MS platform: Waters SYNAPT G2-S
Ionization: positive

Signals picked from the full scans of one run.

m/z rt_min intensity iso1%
247.8930 0.30 5.4e2 -
307.8628 0.38 4.2e2 -
407.7859 0.43 2.6e2 -
225.9097 0.43 2.5e2 -
270.9037 0.51 9.2e2 -
335.8619 0.51 3.4e2 -
275.8841 0.51 3.0e2 -
295.8358 0.57 8.7e2 -
252.8962 0.57 3.9e2 -
189.9389 0.57 2.7e2 -
257.8829 0.57 2.5e2 -
105.9628 0.63 1.7e3 -
149.9525 0.63 1.1e3 -
107.9597 0.63 8.5e2 -
287.9153 0.63 5.5e2 -
258.8858 0.63 5.2e2 -
237.9349 0.63 5.1e2 -
219.9286 0.63 4.8e2 -
259.9087 0.70 3.2e2 -
365.1021 0.76 7.5e2 -
194.1174 0.84 3.0e3 -
173.0781 0.90 2.4e3 -
246.8954 0.90 4.5e2 -
248.9012 0.90 2.5e2 -
217.1042 0.98 2.1e4 -
157.0836 0.98 7.3e3 -
225.1090 0.98 2.6e3 -
166.0839 0.98 6.0e2 -
114.0910 0.98 4.2e2 -
111.9683 1.04 9.2e2 -
414.2679 1.04 8.6e2 -
214.9171 1.04 8.3e2 -
311.8362 1.04 3.8e2 -
140.9921 1.04 3.0e2 -
141.9585 1.09 9.1e3 7
191.9405 1.09 7.7e3 -
114.9839 1.09 6.5e3 6
209.9637 1.09 3.8e3 16
174.0336 1.09 3.6e3 -
111.9843 1.09 2.5e3 -
113.9761 1.09 1.8e3 -
270.0209 1.09 1.3e3 -
173.9300 1.09 1.2e3 -
100.9321 1.09 1.1e3 -
116.9740 1.09 9.6e2 -
208.9556 1.09 9.5e2 -
112.9683 1.09 7.6e2 -
218.8668 1.09 7.5e2 -
228.8914 1.09 4.6e2 -
319.9630 1.09 4.2e2 -
202.8947 1.09 3.7e2 -
389.8121 1.09 2.9e2 -
199.0212 1.09 2.8e2 -
207.9681 1.09 2.8e2 -
130.9788 1.17 1.8e3 -
156.0089 1.17 1.1e3 -
118.9427 1.17 7.0e2 -
230.8904 1.17 6.8e2 -
168.9253 1.17 6.2e2 -
347.9949 1.17 6.2e2 -
101.9642 1.17 5.9e2 -
139.0076 1.17 5.5e2 -
234.9502 1.17 4.8e2 -
112.9878 1.17 4.7e2 -
135.9462 1.17 3.3e2 -
142.9795 1.17 3.2e2 -
227.9741 1.17 3.2e2 -
160.9897 1.17 3.0e2 -
131.9869 1.17 2.5e2 -
287.9404 1.23 4.1e3 -
229.8990 1.23 2.2e3 -
305.9513 1.23 1.1e3 -
156.9744 1.23 9.6e2 -
156.0232 1.23 9.0e2 -
357.8399 1.23 7.0e2 -
307.8594 1.23 6.7e2 -
230.8878 1.23 5.8e2 -
347.9989 1.23 5.2e2 -
252.0096 1.23 4.8e2 -
289.9410 1.23 4.7e2 -
178.9109 1.23 3.7e2 -
375.8458 1.23 3.4e2 -
313.8801 1.23 3.0e2 -
274.8620 1.23 2.8e2 -
408.7866 1.23 2.3e2 -
288.9394 1.31 7.4e2 -
139.9631 1.31 7.2e2 -
216.9421 1.31 5.0e2 -
189.9468 1.31 3.7e2 -
312.8395 1.31 3.4e2 -
210.9721 1.31 3.2e2 -
285.9451 1.31 2.9e2 -
329.8453 1.36 3.3e2 -
392.8155 1.36 2.9e2 -
231.8952 1.36 2.8e2 -
194.9403 1.36 2.8e2 -
251.9081 1.44 5.8e2 -
412.7617 1.44 3.6e2 -
162.9365 1.44 2.7e2 -
219.9351 1.50 7.6e2 -
114.9652 1.50 7.6e2 -
289.9365 1.50 4.1e2 -
153.0071 1.50 3.6e2 -
127.9798 1.50 3.6e2 -
140.9651 1.50 3.5e2 -
250.9896 1.50 3.3e2 -
329.9866 1.50 3.1e2 -
240.8847 1.50 2.9e2 -
252.8983 1.50 2.7e2 -
287.9098 1.50 2.7e2 -
211.9571 1.50 2.5e2 -
155.0026 1.56 4.4e3 -
251.9027 1.56 7.7e2 -
193.9298 1.56 6.6e2 -
273.8879 1.56 3.9e2 -
411.7511 1.56 3.1e2 -
296.9051 1.56 2.6e2 -
237.9585 1.64 5.3e2 -
185.9840 1.64 3.4e2 -
287.9177 1.64 3.3e2 -
295.8644 1.64 2.8e2 -
255.8788 1.64 2.6e2 -
192.9408 1.69 8.4e2 -
196.9163 1.69 4.4e2 -
234.8638 1.69 2.4e2 -
193.9464 1.69 2.3e2 -
308.8676 1.69 2.3e2 -
269.9122 1.77 1.2e3 -
266.9148 1.77 4.7e2 -
278.9848 1.77 3.8e2 -
194.1171 1.83 1.7e3 19
178.1230 1.83 3.9e2 -
173.0780 1.91 4.8e3 -
115.9794 1.91 3.9e2 -
114.9614 1.91 3.9e2 -
138.9852 1.91 3.6e2 -
220.9344 1.91 3.5e2 -
755.3657 1.96 1.7e3 -
755.1125 1.96 1.3e3 -
217.1044 2.02 8.0e3 -
784.2014 2.02 5.2e2 -
209.9241 2.02 4.3e2 -
157.0833 2.10 3.0e3 -
215.1246 2.10 2.6e3 -
216.9332 2.10 3.5e2 -
219.8969 2.10 2.9e2 -
195.0356 2.16 8.0e3 -
116.9685 2.16 2.9e3 -
171.0989 2.16 1.3e3 -
138.9715 2.16 2.5e2 -
225.1090 2.24 1.4e3 -
219.9267 2.24 3.9e2 -
144.9822 2.24 2.8e2 -
192.9317 2.29 2.9e2 -
317.8511 2.29 2.5e2 -
782.7755 2.37 8.0e2 -
156.0420 2.37 6.3e2 -
213.9218 2.37 4.9e2 -
833.2522 2.37 4.9e2 -
251.8989 2.37 4.9e2 -
837.7230 2.37 3.4e2 -
133.0630 2.37 2.6e2 -
782.2813 2.43 5.8e2 66
771.2804 2.43 5.5e2 131
213.1102 2.43 5.5e2 -
142.9850 2.43 3.2e2 -
215.1252 2.49 1.5e3 -
196.8861 2.49 4.6e2 -
207.0978 2.49 4.4e2 -
237.9391 2.49 3.5e2 -
288.9177 2.49 3.4e2 -
207.9847 2.49 3.0e2 -
296.9048 2.49 2.7e2 -
291.8609 2.57 4.2e2 -
251.1256 2.57 4.0e2 -
192.9287 2.62 3.0e2 -
682.6758 2.70 9.9e2 -
818.6034 2.70 6.2e2 -
242.8910 2.70 4.6e2 -
197.9081 2.70 4.4e2 -
215.8883 2.70 4.0e2 -
110.0088 2.70 3.3e2 -
104.0086 2.70 3.0e2 -
653.6619 2.76 2.1e3 88
783.9904 2.76 1.1e3 -
784.1917 2.76 9.4e2 -
784.3851 2.76 5.9e2 -
784.5854 2.76 4.7e2 -
109.9691 2.76 3.4e2 -
572.6285 2.76 2.5e2 -
367.8293 2.76 2.5e2 -
239.0883 2.84 2.7e3 -
246.8938 2.84 6.1e2 -
199.0943 2.84 3.9e2 -
650.6596 2.84 3.4e2 -
130.0080 2.84 3.2e2 -
138.9913 2.90 5.1e2 -
166.9585 2.90 3.8e2 -
152.9219 2.90 3.4e2 -
168.9180 2.90 2.8e2 -
196.9120 2.95 9.2e2 -
755.6172 2.95 4.8e2 -
159.9587 2.95 3.8e2 -
273.1663 3.03 1.6e3 -
158.9613 3.03 1.6e3 -
192.9306 3.03 6.5e2 -
301.0747 3.03 4.9e2 -
145.9300 3.03 2.3e2 -
243.1187 3.09 6.5e2 -
782.2721 3.09 4.5e2 -
234.9418 3.09 3.6e2 -
213.1096 3.09 2.5e2 -
755.8605 3.09 2.4e2 -
279.0926 3.17 6.9e2 -
262.8579 3.17 3.8e2 -
192.9203 3.17 3.1e2 -
229.1407 3.23 2.0e3 14
140.9910 3.23 4.6e2 -
133.9112 3.23 4.1e2 -
241.0680 3.23 3.2e2 -
210.9355 3.23 3.0e2 -
135.0440 3.23 2.7e2 -
780.5836 3.30 8.1e2 -
156.0433 3.30 4.7e2 -
199.1797 3.30 4.2e2 -
385.8372 3.30 3.8e2 -
288.9215 3.30 3.5e2 -
216.9339 3.30 3.3e2 -
307.8606 3.36 6.3e2 -
219.9305 3.36 4.1e2 -
247.8968 3.36 2.7e2 -
273.8553 3.36 2.4e2 -
270.9092 3.42 7.7e2 -
282.2207 3.42 4.1e2 -
179.9908 3.42 3.6e2 -
193.9167 3.50 6.7e2 -
237.9356 3.50 4.9e2 -
220.9328 3.50 2.6e2 -
239.0880 3.55 2.8e3 -
273.1654 3.55 1.1e3 -
223.9069 3.55 8.5e2 -
755.1205 3.55 3.8e2 -
647.6609 3.55 3.6e2 -
108.9615 3.55 3.3e2 -
192.9269 3.55 3.1e2 -
149.0226 3.55 2.9e2 -
292.8567 3.55 2.6e2 -
195.1218 3.55 2.6e2 -
192.9484 3.63 1.7e3 -
458.8990 3.63 6.3e2 -
647.8350 3.63 3.4e2 -
285.8797 3.63 3.1e2 -
117.9348 3.69 1.7e3 -
191.9327 3.69 4.9e2 -
127.9801 3.69 3.2e2 -
174.9383 3.77 3.5e2 -
243.1193 3.77 2.7e2 -
280.0953 3.77 2.5e2 -
172.9769 3.83 9.9e2 -
257.1366 3.83 8.3e2 -
138.9637 3.83 4.6e2 -
262.8565 3.83 4.5e2 -
185.9274 3.83 3.0e2 -
218.8667 3.83 2.5e2 -
217.8856 3.83 2.4e2 -
181.9327 3.88 1.5e3 -
286.9201 3.88 1.4e3 -
220.1117 3.88 5.5e2 -
102.9543 3.88 3.4e2 -
174.1274 3.88 3.4e2 -
143.9808 3.88 3.0e2 -
185.1146 3.96 3.9e3 -
151.9222 3.96 2.5e3 -
755.6183 3.96 6.5e2 -
270.9061 3.96 6.5e2 -
357.8404 3.96 4.9e2 -
310.9356 3.96 4.3e2 -
197.9078 3.96 4.0e2 -
459.5659 3.96 3.7e2 -
296.9070 3.96 2.8e2 -
282.2239 3.96 2.7e2 -
135.9921 4.02 7.0e2 -
414.2685 4.02 6.3e2 -
365.1043 4.02 6.1e2 -
159.9571 4.02 4.3e2 -
242.8928 4.02 4.0e2 -
288.8597 4.02 2.9e2 -
112.9558 4.10 2.4e3 -
269.9129 4.10 1.1e3 -
247.8916 4.10 6.2e2 -
307.8563 4.10 5.1e2 -
291.8558 4.10 3.8e2 -
166.9584 4.10 3.8e2 -
140.9891 4.10 2.4e2 -
219.9264 4.16 4.1e2 -
217.8589 4.16 4.0e2 -
250.9538 4.16 3.5e2 -
647.6620 4.16 3.5e2 -
273.1661 4.16 3.3e2 -
168.9166 4.16 2.7e2 -
208.9435 4.24 3.2e3 -
185.1142 4.24 2.9e3 -
209.9278 4.24 1.5e3 -
269.9096 4.24 1.3e3 -
114.9634 4.24 5.6e2 -
182.0573 4.24 5.1e2 -
201.9557 4.24 4.2e2 -
234.8629 4.24 3.3e2 -
140.9941 4.24 3.3e2 -
179.0636 4.29 5.6e4 10
309.9361 4.29 1.5e3 -
142.9873 4.29 3.5e2 -
225.9118 4.29 3.0e2 -
182.9330 4.29 2.6e2 -
167.9170 4.35 2.5e3 -
290.8577 4.35 1.7e3 -
222.9592 4.35 7.4e2 -
266.9112 4.35 3.4e2 -
100.5101 4.35 3.2e2 -
192.9203 4.35 2.9e2 -
273.8879 4.35 2.7e2 -
236.9383 4.43 2.6e3 -
177.9010 4.43 6.0e2 -
210.9357 4.43 3.6e2 -
216.9316 4.43 2.6e2 -
119.0890 4.43 2.5e2 -
182.9617 4.43 2.4e2 -
218.9277 4.49 2.8e3 -
188.9378 4.49 5.9e2 -
270.9106 4.49 5.0e2 -
287.9174 4.49 4.4e2 -
257.1362 4.49 4.3e2 -
755.8684 4.49 3.3e2 -
647.8345 4.49 2.4e2 -
126.9715 4.56 1.8e3 -
755.3644 4.56 8.2e2 -
275.8887 4.56 4.2e2 -
292.8576 4.56 3.4e2 -
233.1129 4.56 2.9e2 -
130.0079 4.56 2.7e2 -
445.8014 4.56 2.7e2 -
124.9559 4.62 6.4e2 -
101.9399 4.62 5.3e2 -
193.1304 4.62 5.2e2 -
782.7867 4.62 3.9e2 -
101.9645 4.62 3.9e2 -
158.1179 4.62 3.6e2 -
161.0956 4.70 5.0e2 -
266.9141 4.70 4.7e2 -
251.8987 4.70 4.0e2 -
219.9342 4.70 2.9e2 -
168.9252 4.70 2.7e2 -
411.7563 4.70 2.7e2 -
236.1680 4.70 2.7e2 -
201.8868 4.76 6.9e2 -
176.9343 4.76 2.6e2 -
140.9606 4.76 2.5e2 -
125.9861 4.82 7.5e2 -
114.9649 4.82 4.0e2 -
385.8405 4.82 3.0e2 -
195.9118 4.89 8.2e3 -
142.9663 4.89 1.1e3 -
171.1492 4.89 7.5e2 -
192.9222 4.89 5.4e2 -
247.8879 4.89 4.1e2 -
282.2207 4.89 3.3e2 -
288.8633 4.89 2.9e2 -
139.9629 4.89 2.8e2 -
152.9221 4.89 2.5e2 -
329.8481 4.89 2.4e2 -
268.9098 4.95 6.9e3 -
250.8995 4.95 2.0e3 -
210.9401 4.95 4.4e2 -
308.8672 4.95 3.7e2 -
196.8862 4.95 3.6e2 -
381.0740 4.95 3.6e2 -
237.9386 4.95 3.5e2 -
173.9304 4.95 3.3e2 -
169.9327 4.95 3.1e2 -
140.9979 4.95 2.4e2 -
234.9424 4.95 2.3e2 -
209.9410 5.03 6.6e2 -
213.9222 5.03 6.5e2 -
331.2083 5.03 4.9e2 -
217.8593 5.03 4.5e2 -
331.8833 5.03 3.2e2 -
837.7239 5.03 2.9e2 65
348.8862 5.03 2.7e2 -
144.9821 5.03 2.6e2 -
190.9329 5.09 7.1e3 -
288.9182 5.09 4.8e2 -
206.9478 5.09 4.0e2 -
116.9744 5.09 3.4e2 -
367.8253 5.09 2.9e2 -
158.0024 5.09 2.5e2 -
233.0780 5.17 2.0e3 -
233.1146 5.17 1.0e3 -
149.9068 5.17 8.7e2 -
291.8592 5.17 5.0e2 -
103.9555 5.17 4.7e2 -
